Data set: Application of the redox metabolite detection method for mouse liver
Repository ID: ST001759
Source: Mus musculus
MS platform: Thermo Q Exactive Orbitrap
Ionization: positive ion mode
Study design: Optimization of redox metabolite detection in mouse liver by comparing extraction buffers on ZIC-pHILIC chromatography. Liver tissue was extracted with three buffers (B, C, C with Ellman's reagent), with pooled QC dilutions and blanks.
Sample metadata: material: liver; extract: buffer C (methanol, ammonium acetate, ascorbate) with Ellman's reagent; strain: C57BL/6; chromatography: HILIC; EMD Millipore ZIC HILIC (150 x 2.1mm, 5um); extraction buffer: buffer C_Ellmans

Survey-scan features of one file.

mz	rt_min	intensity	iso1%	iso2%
376.051	9.13	7.6e5	-	-
147.070	9.13	5.9e5	-	-
253.032	9.13	4.8e5	-	-
127.019	9.13	3.8e5	-	-
876.108	9.13	3.1e5	-	-
143.048	9.16	5.9e5	-	-
102.055	9.16	3.9e5	-	-
133.061	9.16	3.5e5	-	-
503.061	9.16	3.4e5	-	-
147.076	9.18	1.3e8	0	1
148.080	9.18	7.3e6	11	-
84.044	9.18	5.2e6	5	-
101.071	9.18	1.6e6	5	-
126.028	9.18	3.3e5	-	-
130.050	9.21	1.1e8	5	-
123.055	9.21	1.2e6	-	-
148.073	9.21	1.1e6	-	-
773.076	9.21	6.9e5	-	-
398.033	9.21	4.6e5	-	-
171.076	9.23	1.0e6	-	-
147.071	9.23	9.6e5	-	-
345.078	9.23	7.6e5	-	-
114.091	9.25	9.7e5	-	-
130.055	9.25	7.3e5	-	-
147.072	9.25	7.0e5	-	-
147.084	9.25	4.1e5	-	-
131.047	9.25	3.8e5	-	-
130.056	9.25	3.5e5	-	-
102.128	9.25	3.2e5	-	-
319.150	9.25	3.2e5	-	-
664.116	9.28	1.1e7	24	6
332.561	9.28	2.2e6	28	-
130.045	9.28	7.3e5	-	-
542.069	9.28	4.8e5	-	-
73.790	9.28	3.5e5	-	-
147.094	9.28	3.4e5	-	-
146.092	9.33	9.2e6	5	1
74.096	9.35	7.3e6	-	-
190.071	9.35	3.4e6	-	-
123.055	9.35	2.1e6	8	-
189.123	9.35	1.5e6	9	-
133.061	9.35	9.8e5	-	-
169.058	9.35	6.8e5	-	-
172.060	9.35	6.6e5	11	-
144.982	9.35	4.4e5	-	-
261.144	9.38	1.1e7	12	1
118.086	9.38	4.7e6	-	-
162.112	9.38	1.7e6	-	-
204.123	9.38	1.6e6	10	-
537.042	9.38	4.2e5	20	-
116.071	9.38	3.0e5	-	-
74.096	9.40	6.2e6	-	-
212.053	9.40	4.2e5	-	-
74.096	9.50	6.0e6	-	-
326.108	9.50	3.1e5	-	-
148.060	9.55	6.6e6	-	-
687.147	9.55	3.0e5	32	-
342.139	9.58	8.5e5	15	-
758.569	9.58	7.8e5	49	-
806.569	9.58	4.6e5	-	-
782.569	9.58	4.1e5	46	-
168.044	9.58	4.0e5	-	-
414.006	9.58	3.7e5	-	-
364.121	9.58	3.5e5	-	-
384.115	9.58	3.2e5	15	-
355.068	9.60	4.6e6	11	4
194.058	9.60	1.2e6	7	-
371.042	9.60	7.1e5	13	12
104.071	9.63	1.2e6	5	-
139.123	9.63	6.1e5	-	-
148.060	9.65	2.0e7	6	1
106.050	9.65	8.3e5	-	-
152.049	9.65	4.8e5	-	-
806.568	9.68	3.0e5	-	-
102.055	9.70	5.8e5	-	-
118.061	9.73	5.2e5	-	-
76.039	9.73	5.0e5	-	-
547.080	9.73	4.7e5	20	-
222.079	9.75	1.7e6	9	6
527.051	9.75	1.7e6	18	8
216.063	9.75	1.6e6	5	-
249.108	9.75	5.4e5	-	-
425.044	9.75	3.6e5	-	-
399.144	9.78	7.3e6	15	4
114.091	9.80	8.5e5	-	-
560.079	9.82	4.3e6	18	4
688.134	9.82	1.5e6	26	12
306.075	9.82	1.0e6	14	-
184.083	9.82	8.2e5	-	-
206.055	9.82	7.8e5	-	-
505.069	9.85	5.1e7	20	8
262.050	9.85	2.8e6	4	4
367.139	9.85	1.5e6	11	-
162.076	9.85	8.7e5	8	70
125.000	9.85	5.9e5	-	-
184.073	9.87	1.8e8	5	1
185.071	9.87	6.4e5	-	-
144.066	9.87	3.7e5	-	-
176.103	9.90	1.6e6	7	-
448.048	9.90	1.1e6	18	-
134.045	9.90	6.2e5	-	-
140.011	9.90	5.2e5	-	-
298.096	9.90	4.2e5	-	-
98.984	9.92	3.0e6	-	-
159.076	9.92	1.3e6	7	-
378.068	9.92	4.1e5	-	-
173.021	9.95	1.3e7	3	1
74.096	9.97	4.0e6	-	-
333.140	9.97	2.3e6	13	2
195.003	9.97	2.1e6	4	-
345.034	9.97	1.5e6	7	-
306.129	9.97	6.1e5	14	7
367.016	9.97	4.0e5	-	-
428.036	10.00	4.8e6	12	3
758.568	10.00	5.4e5	37	-
218.150	10.00	4.1e5	-	-
218.079	10.00	4.0e5	-	-
250.998	10.00	3.8e5	-	-
497.057	10.03	5.7e5	14	-
519.039	10.07	3.1e5	-	-
325.043	10.11	5.3e6	9	2
249.063	10.11	3.9e5	-	-
245.113	10.11	3.4e5	-	-
97.028	10.11	3.2e5	-	-
360.150	10.11	3.2e5	-	-
74.097	10.14	4.4e6	-	-
205.082	10.14	3.9e6	8	1
608.089	10.14	2.4e6	21	5
204.087	10.14	1.5e6	7	20
347.025	10.14	6.4e5	10	-
138.055	10.14	4.9e5	7	-
276.119	10.14	4.2e5	11	-
489.115	10.18	3.1e6	16	3
166.071	10.18	6.3e5	-	-
630.071	10.18	5.6e5	19	6
176.067	10.22	2.1e6	5	-
357.122	10.22	5.0e5	14	-
353.112	10.22	4.4e5	9	-
365.105	10.22	3.5e5	17	-
231.097	10.29	3.0e5	-	-
175.083	10.33	1.6e6	5	-
349.054	10.40	2.2e6	12	2
137.046	10.40	8.6e5	6	-
371.036	10.40	7.2e5	11	-
277.139	10.47	1.2e6	12	-
74.097	10.51	3.6e6	-	-
142.026	10.58	8.8e5	-	-
324.059	10.62	6.0e5	11	-
283.019	10.65	7.6e5	7	-
374.129	10.65	5.9e5	15	-
142.948	10.65	3.4e5	-	-
379.084	10.69	6.5e5	14	-
335.073	10.69	4.0e5	11	-
309.129	10.76	4.4e5	-	-
243.026	10.76	4.1e5	7	-
219.005	10.84	1.3e6	8	-
273.037	10.84	6.1e5	6	-
313.029	10.87	8.9e5	8	-
447.068	10.87	7.1e5	13	-
237.016	10.87	7.1e5	9	-
508.003	10.95	3.8e5	11	-
104.107	10.98	5.8e6	-	-
584.089	10.98	1.0e6	18	5
589.045	10.98	6.5e5	17	-
405.009	11.02	2.2e6	10	3
422.036	11.02	1.0e6	10	-
305.134	11.06	3.2e5	-	-
258.110	11.09	3.1e5	-	-
162.113	11.09	3.0e5	-	-
364.065	11.16	6.6e6	11	2
386.047	11.16	1.1e6	12	-
152.057	11.16	7.3e5	5	-
291.130	11.20	7.6e5	12	-
744.083	11.24	1.4e6	26	-
127.039	11.24	6.7e5	-	-
104.107	11.27	2.7e7	0	-
105.110	11.27	1.6e6	-	-
283.019	11.27	1.5e6	6	-
225.016	11.27	7.3e5	9	-
261.037	11.27	5.0e5	8	-
243.026	11.27	4.8e5	-	-
278.063	11.27	3.5e5	-	-
207.005	11.27	3.5e5	-	-
427.095	11.31	7.9e5	15	9
74.097	11.38	3.3e6	-	-
560.079	11.38	6.6e5	-	-
309.129	11.38	6.3e5	-	-
118.086	11.38	5.2e5	-	-
104.107	11.46	2.2e7	-	-
342.139	11.57	8.7e5	14	-
265.112	11.60	4.3e5	14	-
613.159	11.82	1.4e7	25	10
635.141	11.82	2.0e6	24	9
307.083	11.82	1.8e6	26	-
242.642	11.82	3.3e5	26	-
505.070	11.86	4.2e5	19	-
711.126	11.86	3.0e5	27	15
203.150	12.04	9.6e5	8	-
320.001	12.15	5.5e5	13	-
243.965	12.18	1.4e6	8	4
464.081	12.22	7.0e5	18	3
128.954	12.47	3.3e5	-	-
298.187	12.55	7.5e5	13	-
128.954	12.69	5.1e5	-	-
189.160	12.80	3.7e6	9	-
116.071	12.88	1.9e6	7	-
133.097	12.88	1.5e6	6	-
115.087	12.88	5.9e5	-	-
191.139	12.99	3.0e5	-	-
74.097	13.02	2.1e6	-	-
128.954	13.06	5.7e5	-	-
74.097	13.24	2.4e6	-	-
161.129	13.42	8.7e5	8	-
128.954	13.46	6.4e5	-	-
118.086	13.53	1.4e6	-	-
342.139	13.53	7.1e5	-	-
204.123	13.53	4.5e5	-	-
162.113	13.53	4.3e5	-	-
74.097	13.97	2.4e6	-	-
130.086	14.03	3.5e6	-	-
74.096	14.08	2.6e6	-	-
191.077	14.08	5.2e5	-	-
169.095	14.08	3.5e5	-	-
160.076	14.08	3.2e5	-	-
147.113	14.11	8.3e6	6	-
118.086	14.11	7.0e5	-	-
342.139	14.11	4.8e5	-	-
414.006	14.11	3.8e5	-	-
204.123	14.11	3.1e5	-	-
246.181	14.23	6.0e6	11	1
128.954	14.38	6.0e5	-	-
74.097	14.41	3.2e6	-	-
137.071	14.41	1.4e6	7	-
175.119	14.79	2.9e6	7	1
185.127	14.81	1.1e6	-	-
128.954	14.81	6.5e5	-	-
74.097	15.04	3.1e6	-	-
130.159	15.06	3.1e5	-	-
128.954	15.34	6.9e5	-	-
118.086	15.37	5.9e5	-	-
74.096	15.64	2.9e6	-	-
128.954	15.84	6.4e5	-	-
74.096	15.92	2.8e6	-	-
74.097	16.12	2.5e6	-	-
128.954	16.12	6.3e5	-	-
74.097	16.17	3.0e6	-	-
74.097	16.45	2.9e6	-	-
128.954	16.72	5.9e5	-	-
113.107	16.75	3.1e5	-	-
74.097	16.92	2.7e6	-	-
74.097	17.08	2.6e6	-	-
74.096	17.13	2.4e6	-	-
113.107	17.20	3.6e5	-	-
74.097	17.30	2.8e6	-	-
74.097	17.45	2.6e6	-	-
113.107	17.68	3.5e5	-	-
74.097	17.78	2.5e6	-	-
128.953	17.85	5.6e5	-	-
74.096	17.91	2.6e6	-	-
113.107	17.91	3.9e5	-	-
135.102	17.96	6.6e5	-	-
128.954	18.08	5.3e5	-	-
74.096	18.21	2.4e6	-	-
135.102	18.21	6.4e5	-	-
128.954	18.38	7.2e5	-	-
74.097	18.43	2.5e6	-	-
128.954	18.63	9.0e5	-	-
128.954	18.79	1.0e6	-	-
113.107	18.91	4.2e5	-	-
74.097	19.04	2.5e6	-	-
128.954	19.11	2.3e6	-	-
340.882	19.67	8.8e5	5	3
128.954	19.69	8.2e6	1	1
274.910	19.69	1.7e6	3	-
552.811	19.69	4.6e5	7	-
486.839	19.69	4.0e5	-	-
234.918	19.72	1.9e6	3	-
168.946	19.72	8.9e5	-	-
380.874	19.72	7.2e5	-	-
446.846	19.72	6.3e5	6	-
113.107	19.89	3.9e5	-	-
250.891	20.02	4.8e5	-	-
290.884	20.02	4.4e5	-	-
144.928	20.04	2.0e6	1	7
266.865	20.09	3.8e5	-	-
282.839	20.17	3.8e5	-	-
176.875	20.52	4.4e6	-	-
178.873	20.54	9.6e5	-	-
94.930	20.60	1.0e6	-	-
314.787	20.65	5.7e5	4	-
